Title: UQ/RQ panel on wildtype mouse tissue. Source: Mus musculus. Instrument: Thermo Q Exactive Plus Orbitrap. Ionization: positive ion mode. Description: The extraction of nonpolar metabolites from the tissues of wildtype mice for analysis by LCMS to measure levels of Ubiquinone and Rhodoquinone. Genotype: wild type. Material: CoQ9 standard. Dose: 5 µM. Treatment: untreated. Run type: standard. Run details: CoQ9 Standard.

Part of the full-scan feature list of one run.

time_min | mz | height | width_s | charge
5.48 | 864.653 | 1.6e4 | 6 | -
5.48 | 850.734 | 1.1e4 | 12 | -
5.49 | 863.631 | 2.8e4 | 6 | -
5.49 | 903.639 | 2.7e4 | 6 | -
5.49 | 738.547 | 2.4e4 | 4 | -
5.49 | 842.699 | 2.4e4 | 33 | -
5.49 | 977.732 | 2.2e4 | 7 | -
5.49 | 635.462 | 2.2e4 | 4 | -
5.49 | 776.572 | 2.1e4 | 31 | 1
5.49 | 661.448 | 2.1e4 | 9 | -
5.49 | 791.548 | 2.1e4 | 5 | -
5.49 | 952.717 | 1.9e4 | 6 | -
5.49 | 823.636 | 1.8e4 | 6 | -
5.49 | 645.452 | 1.8e4 | 2 | -
5.49 | 731.558 | 1.6e4 | 10 | -
5.49 | 956.760 | 1.6e4 | 3 | -
5.49 | 877.736 | 1.3e4 | 6 | -
5.49 | 717.546 | 1.3e4 | 22 | -
5.50 | 906.653 | 2.6e4 | 4 | -
5.50 | 633.449 | 2.0e4 | 37 | -
5.50 | 859.666 | 1.3e4 | 4 | -
5.50 | 618.606 | 1.3e4 | 6 | -
5.53 | 888.753 | 2.1e4 | 7 | -
5.53 | 948.693 | 1.6e4 | 7 | -
5.53 | 853.608 | 1.5e4 | 4 | -
5.53 | 774.451 | 1.4e4 | 51 | -
5.54 | 710.516 | 1.9e4 | 14 | -
5.54 | 873.777 | 1.4e4 | 4 | -
5.54 | 778.618 | 1.3e4 | 4 | -
5.55 | 738.541 | 1.8e4 | 5 | -
5.55 | 769.581 | 1.5e4 | 7 | -
5.55 | 971.731 | 1.3e4 | 4 | -
5.55 | 667.415 | 1.1e4 | 3 | -
5.55 | 784.612 | 1.0e4 | 4 | -
5.56 | 879.612 | 2.7e4 | 3 | -
5.56 | 863.643 | 2.7e4 | 2 | -
5.56 | 855.629 | 2.3e4 | 8 | -
5.56 | 836.594 | 1.6e4 | 9 | -
5.56 | 761.574 | 1.2e4 | 11 | -
5.57 | 639.424 | 2.2e4 | 4 | -
